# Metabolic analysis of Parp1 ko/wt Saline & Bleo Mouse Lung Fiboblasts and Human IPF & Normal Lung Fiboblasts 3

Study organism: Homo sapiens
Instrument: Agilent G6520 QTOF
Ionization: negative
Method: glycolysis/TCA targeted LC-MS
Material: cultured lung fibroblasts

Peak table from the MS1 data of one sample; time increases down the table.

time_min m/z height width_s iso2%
8.55 725.524 4.7e2 22 -
8.55 187.095 4.7e2 12 -
8.57 171.101 7.6e2 46 -
8.57 757.979 6.3e2 27 -
8.57 316.060 5.7e2 34 -
8.57 1006.979 4.6e2 22 -
8.58 250.040 5.7e2 12 -
8.58 152.931 5.7e2 8 -
8.58 959.237 4.5e2 11 -
8.62 332.914 5.4e2 28 -
8.65 262.057 5.9e2 15 -
8.65 180.993 5.0e2 9 -
8.65 257.924 4.8e2 39 -
8.67 1176.229 9.0e2 42 -
8.67 271.083 6.9e2 22 -
8.67 201.039 6.7e2 8 -
8.67 1010.015 5.3e2 29 -
8.68 194.909 6.1e2 7 -
8.68 150.934 5.4e2 16 -
8.70 209.070 6.3e2 19 -
8.70 340.999 5.0e2 11 -
8.70 305.248 5.0e2 32 -
8.72 347.009 8.1e2 30 -
8.72 715.967 7.5e2 19 -
8.72 311.173 4.9e2 16 -
8.73 176.986 1.0e3 26 -
8.73 345.009 7.4e2 12 -
8.73 1005.008 6.6e2 20 -
8.73 709.939 6.5e2 27 -
8.73 785.976 5.7e2 15 -
8.73 136.894 5.6e2 8 -
8.73 935.962 5.4e2 20 -
8.73 867.005 4.9e2 11 -
8.73 984.983 4.7e2 25 -
8.75 435.081 7.7e2 36 -
8.77 130.992 6.8e2 70 -
8.77 130.086 6.6e2 7 -
8.77 92.927 5.7e2 35 -
8.78 417.073 8.5e2 14 -
8.78 422.996 4.4e2 7 -
8.80 1008.008 7.2e2 10 -
8.80 969.011 6.2e2 9 -
8.82 199.169 5.9e2 22 -
8.82 423.087 5.1e2 11 -
8.83 272.184 7.5e2 16 -
8.83 185.154 5.7e2 8 -
8.83 725.515 4.4e2 12 -
8.87 194.905 5.3e2 11 -
8.88 187.097 6.6e2 27 -
8.88 388.815 4.7e2 13 -
8.90 232.923 8.9e2 16 -
8.90 223.021 7.9e2 49 -
8.90 1034.990 6.0e2 72 -
8.90 225.080 5.7e2 26 -
8.90 201.035 5.0e2 7 -
8.90 197.807 4.7e2 8 -
8.90 422.981 4.6e2 6 -
8.90 1036.062 4.4e2 12 -
8.92 276.048 5.7e2 33 -
8.92 469.939 5.4e2 6 -
8.92 286.913 5.3e2 14 -
8.92 449.095 5.0e2 15 -
8.92 276.934 4.9e2 12 -
8.92 249.976 4.8e2 14 -
8.93 725.528 5.5e2 8 -
8.95 305.023 6.6e2 6 -
8.95 303.229 5.7e2 47 -
8.95 329.086 4.5e2 7 -
8.97 235.180 9.2e2 48 -
8.97 388.821 4.8e2 15 -
9.00 152.935 5.1e2 23 -
9.03 299.003 1.0e3 30 -
9.03 796.019 9.4e2 26 -
9.03 715.971 9.0e2 13 -
9.03 305.241 4.8e2 10 -
9.05 1007.994 8.0e2 33 -
9.05 176.989 6.9e2 30 -
9.05 177.041 6.8e2 23 -
9.05 280.980 6.6e2 5 -
9.05 909.052 4.4e2 28 -
9.06 113.021 5.8e2 20 -
9.06 293.179 5.2e2 18 -
9.08 150.933 5.5e2 27 -
9.08 250.040 5.5e2 20 -
9.10 305.021 7.7e2 13 -
9.10 347.012 7.2e2 7 -
9.10 968.998 6.5e2 19 -
9.10 332.917 5.8e2 15 -
9.11 380.988 5.3e2 26 -
9.13 1043.043 5.8e2 17 -
9.13 386.821 5.3e2 11 -
9.13 423.089 4.7e2 17 -
9.15 1046.004 6.3e2 46 -
9.16 262.063 4.8e2 6 -
9.18 999.003 6.4e2 20 -
9.18 757.974 5.3e2 17 -
9.18 481.961 5.0e2 10 -
9.18 211.066 4.6e2 7 -
9.20 250.035 6.9e2 5 -
9.20 269.244 6.6e2 12 -
9.20 230.986 4.8e2 35 -
9.21 279.231 7.0e2 62 -
9.21 994.025 6.1e2 41 -
9.21 180.999 5.4e2 16 -
9.23 305.017 8.9e2 8 -
9.23 435.084 8.6e2 86 -
9.23 311.167 6.1e2 23 -
9.23 265.144 4.7e2 12 -
9.25 158.080 5.2e2 11 -
9.25 286.101 4.8e2 15 -
9.26 271.155 6.2e2 52 -
9.26 116.072 5.7e2 24 -
9.26 884.005 5.5e2 40 -
9.26 197.804 4.6e2 14 -
9.28 271.085 7.3e2 4 -
9.28 129.092 6.8e2 24 -
9.28 249.975 6.4e2 17 -
9.28 142.019 5.4e2 9 -
9.28 340.993 4.8e2 10 -
9.30 983.284 4.8e2 7 -
9.31 232.923 6.4e2 9 -
9.31 265.148 5.7e2 5 -
9.33 1010.018 5.2e2 8 -
9.33 1043.030 4.9e2 6 -
9.36 232.926 8.5e2 32 -
9.36 417.072 8.2e2 26 -
9.36 199.165 5.4e2 6 -
9.38 286.911 5.5e2 15 -
9.38 593.974 4.8e2 53 -
9.40 136.890 6.7e2 40 -
9.40 225.079 5.5e2 17 -
9.40 183.001 5.2e2 7 -
9.40 136.934 5.0e2 16 -
9.41 263.050 1.0e3 9 -
9.41 223.018 7.8e2 6 -
9.41 325.016 5.2e2 21 -
9.45 417.070 6.4e2 6 -
9.46 177.040 7.6e2 53 -
9.46 269.245 7.0e2 12 -
9.46 332.914 5.8e2 19 -
9.48 276.045 6.9e2 5 -
9.48 187.097 5.6e2 18 -
9.50 142.021 7.8e2 27 -
9.50 693.971 7.6e2 51 -
9.50 1080.008 6.7e2 75 -
9.50 387.018 6.6e2 9 -
9.50 867.000 5.4e2 12 -
9.50 199.170 5.3e2 8 -
9.50 345.007 5.2e2 13 -
9.50 339.029 4.8e2 14 -
9.50 177.036 4.6e2 10 -
9.53 262.059 5.5e2 23 -
9.53 785.971 5.3e2 6 -
9.53 882.024 4.5e2 20 -
9.56 941.010 5.6e2 8 -
9.56 709.945 5.5e2 17 -
9.56 130.993 5.2e2 15 -
9.56 347.088 4.7e2 12 -
9.56 271.161 4.6e2 8 -
9.56 329.090 4.5e2 12 -
9.56 858.979 4.5e2 18 -
9.58 999.021 5.8e2 13 -
9.60 305.019 9.0e2 24 -
9.60 347.011 6.7e2 12 -
9.60 293.177 6.7e2 42 -
9.60 176.989 6.3e2 17 -
9.60 138.017 6.0e2 26 -
9.63 1008.009 7.1e2 7 -
9.63 423.088 5.2e2 16 -
9.64 116.072 5.6e2 19 -
9.66 357.930 6.8e2 35 -
9.66 968.997 6.0e2 32 -
9.68 136.891 6.1e2 17 -
9.68 92.927 5.8e2 10 -
9.71 299.002 9.2e2 50 -
9.71 340.995 5.6e2 19 -
9.73 173.956 5.8e2 30 -
9.73 909.054 4.8e2 57 -
9.73 449.094 4.5e2 5 -
9.74 1007.995 8.8e2 7 -
9.74 223.022 7.1e2 20 -
9.74 199.169 6.5e2 42 -
9.74 417.074 6.5e2 24 -
9.74 152.935 4.6e2 22 -
9.74 305.242 4.6e2 8 -
9.74 868.004 4.6e2 28 -
9.76 183.004 5.1e2 30 -
9.76 242.175 5.1e2 11 -
9.78 262.058 5.2e2 5 -
9.78 380.988 4.6e2 13 -
9.78 999.010 4.6e2 19 -
9.79 345.089 1.0e3 50 -
9.79 211.064 5.6e2 26 -
9.81 235.178 9.5e2 18 -
9.83 271.158 6.0e2 21 -
9.83 311.167 4.9e2 16 -
9.86 225.078 7.1e2 21 -
9.86 271.082 6.8e2 46 -
9.86 276.048 5.5e2 19 -
9.86 709.938 5.4e2 46 -
9.86 113.021 5.2e2 31 -
9.86 180.997 5.1e2 7 -
9.89 989.004 5.4e2 9 -
9.93 176.986 8.3e2 24 -
9.93 250.039 7.0e2 40 -
9.93 257.925 5.8e2 10 -
9.93 230.986 4.9e2 10 -
9.94 249.973 6.8e2 40 -
9.94 269.247 6.2e2 23 -
9.94 994.028 5.7e2 72 -
9.94 329.097 4.5e2 6 -
9.96 232.923 9.9e2 19 -
9.99 130.991 6.1e2 19 -
10.03 118.969 4.9e2 6 -
10.04 897.017 4.4e2 38 -
10.06 223.019 7.0e2 5 -
10.08 201.033 5.4e2 9 -
10.08 181.004 4.6e2 19 -
10.09 305.019 7.7e2 5 -
10.09 271.158 5.2e2 8 -
10.13 276.935 4.9e2 10 -
10.13 209.070 4.8e2 15 -
10.14 423.093 5.8e2 29 -
10.18 325.018 7.4e2 30 -
10.18 982.294 6.4e2 6 -
10.19 276.048 4.8e2 9 -
10.19 329.092 4.6e2 11 -
10.21 347.089 5.5e2 10 -
10.21 180.999 5.3e2 11 -
10.23 417.072 6.8e2 27 -
10.23 339.027 6.3e2 17 -
10.23 197.807 6.2e2 41 -
10.24 192.957 5.0e2 23 -
10.24 211.061 4.9e2 16 -
10.26 316.061 7.9e2 51 -
10.26 223.021 7.2e2 22 -
10.26 331.918 5.3e2 9 -
10.26 136.932 4.6e2 6 -
10.26 725.526 4.6e2 39 -
10.26 940.999 4.6e2 17 -
10.29 325.015 7.3e2 11 -
10.29 311.167 5.3e2 65 -
10.31 299.005 8.7e2 28 -
10.31 332.912 8.7e2 59 -
10.31 136.891 8.7e2 29 -
10.31 250.043 8.3e2 19 -
10.31 92.927 5.9e2 32 -
10.31 449.100 5.2e2 9 -
10.31 981.672 4.9e2 9 -
10.32 312.908 1.0e3 22 -
10.32 693.968 6.1e2 23 -
10.32 882.026 4.7e2 20 -
10.36 235.177 7.5e2 14 -
10.36 249.973 6.8e2 23 -
10.36 1032.012 4.6e2 38 -
10.41 197.805 6.2e2 14 -
10.41 113.021 5.6e2 7 -
10.42 314.902 4.8e2 21 -
10.44 215.032 5.0e2 12 -
10.46 130.085 9.2e2 11 -
10.46 693.964 5.8e2 9 -
10.46 209.067 5.0e2 18 -
10.47 174.990 1.0e3 27 -
10.47 603.958 5.5e2 55 -
10.49 263.050 1.0e3 6 -
10.49 242.176 6.4e2 14 -
10.49 271.087 5.6e2 22 -
10.49 982.492 4.5e2 7 -
10.51 262.059 8.1e2 25 -
10.51 171.101 7.6e2 32 -
10.51 1046.017 4.7e2 10 -
10.52 174.955 5.8e2 16 -
10.52 138.020 5.3e2 29 -
10.54 271.155 6.3e2 31 -
10.56 250.038 8.1e2 25 -
10.56 276.046 6.6e2 25 -
10.57 173.959 4.7e2 14 -
10.57 277.049 4.6e2 19 -
10.59 197.807 7.4e2 15 -
10.59 286.908 7.0e2 26 -
10.59 1080.007 6.4e2 103 -
10.59 279.234 5.1e2 16 -
10.61 884.007 5.1e2 86 -
10.61 211.064 4.9e2 6 -
10.62 209.072 4.5e2 11 -
10.64 121.034 9.9e2 8 -
10.64 312.908 9.6e2 19 -
10.64 1046.000 7.3e2 11 -
10.64 293.176 5.8e2 13 -
10.64 201.037 4.8e2 8 -
10.67 345.009 7.2e2 6 -
10.67 176.984 7.0e2 8 -
10.67 469.017 6.6e2 18 -
10.67 969.007 6.3e2 21 -
10.67 897.026 4.7e2 9 -
10.69 269.246 6.7e2 29 -
10.69 249.976 4.7e2 8 -
10.71 199.168 6.1e2 17 -
10.72 347.008 7.2e2 8 -
10.72 709.941 7.1e2 17 -
10.72 195.810 7.1e2 18 -
10.72 969.001 4.9e2 19 -
10.72 867.999 4.5e2 26 -
10.74 299.000 9.2e2 8 -
10.74 999.022 5.7e2 22 -
10.74 417.070 5.0e2 19 -
10.74 1177.237 4.9e2 34 -
10.74 271.083 4.9e2 22 -
10.74 982.554 4.7e2 10 -
10.74 116.070 4.7e2 6 -
10.76 253.216 9.2e2 81 -
10.76 209.935 5.2e2 13 -
10.77 223.019 8.7e2 21 -
10.77 983.215 5.4e2 9 -
10.77 882.026 5.2e2 17 -
10.81 208.071 8.7e2 5 -
10.82 235.179 8.1e2 44 -
10.82 316.061 6.1e2 28 -
10.82 136.935 5.4e2 53 -
10.82 249.975 4.9e2 9 -
10.82 345.014 4.6e2 6 -
10.84 347.012 9.7e2 5 -
10.84 387.021 6.8e2 5 -
10.84 796.022 6.6e2 51 -
10.84 989.009 6.2e2 16 -
10.84 1043.043 5.5e2 11 -
10.84 211.064 5.4e2 16 -
10.84 303.231 4.9e2 10 -
10.87 286.912 6.7e2 23 -
10.89 693.964 5.7e2 15 -
10.89 192.957 5.5e2 18 -
10.92 116.073 4.6e2 11 -
10.94 293.178 4.8e2 10 -
10.95 1007.987 5.7e2 10 -
10.95 994.033 4.9e2 12 -
10.97 130.085 6.2e2 8 -
10.97 257.925 5.1e2 8 -
10.97 209.933 5.1e2 51 -
10.97 177.036 4.7e2 7 -
11.00 329.093 5.7e2 10 -
11.02 121.030 8.9e2 11 -
11.02 197.809 5.0e2 17 -
11.02 314.901 4.5e2 7 -
11.04 208.068 8.1e2 17 -
11.05 312.907 1.0e3 58 -
11.05 171.101 6.9e2 20 -
11.05 195.807 5.5e2 11 -
11.05 262.060 5.4e2 26 -
11.05 199.167 4.8e2 5 -
11.05 221.025 4.4e2 10 -
11.07 1063.020 5.5e2 89 -
11.07 174.954 4.6e2 9 -
11.07 277.045 4.4e2 7 -
11.09 116.973 9.8e2 12 -
11.09 909.055 5.6e2 71 -
11.09 339.022 5.3e2 7 -
11.09 1008.002 4.9e2 10 -
11.09 757.976 4.6e2 26 -
11.12 325.014 7.3e2 7 -
11.12 417.073 6.2e2 19 -
11.12 293.175 5.2e2 6 -
11.14 968.988 4.5e2 7 -
11.15 257.923 5.2e2 10 -
11.15 152.936 4.4e2 8 -
11.17 249.975 5.4e2 35 -
11.17 316.064 5.3e2 12 -
11.17 709.937 5.1e2 6 -
11.17 271.087 4.5e2 15 -
11.19 171.100 5.8e2 11 -
11.19 209.067 4.5e2 14 -
11.22 693.972 6.6e2 21 -
11.22 339.029 4.8e2 28 -
11.24 299.005 9.6e2 16 -
11.24 199.171 9.5e2 11 -
11.25 325.020 6.9e2 14 -
11.25 223.022 5.9e2 9 -
11.25 279.231 5.6e2 31 -
11.25 388.131 5.4e2 30 -
11.25 177.036 4.6e2 10 -
11.32 250.039 7.7e2 24 -
11.32 331.916 5.3e2 10 -
11.32 92.928 4.8e2 39 -
11.32 347.092 4.8e2 6 -
11.32 174.956 4.6e2 19 -
11.34 195.810 5.4e2 15 -
11.34 314.903 5.3e2 14 -
11.34 989.004 5.0e2 11 -
11.34 1005.000 4.8e2 14 -
11.35 161.842 5.7e2 13 -
11.35 332.915 5.7e2 18 -
11.35 985.013 5.7e2 18 -
11.37 387.019 9.3e2 12 -
11.37 276.048 7.2e2 40 -
11.37 325.017 6.6e2 17 -
11.37 380.993 4.8e2 9 -
11.37 968.993 4.6e2 15 -
11.37 984.991 4.4e2 8 -
11.39 305.021 8.9e2 6 -
11.39 1007.998 5.3e2 12 -
11.39 271.082 4.8e2 10 -
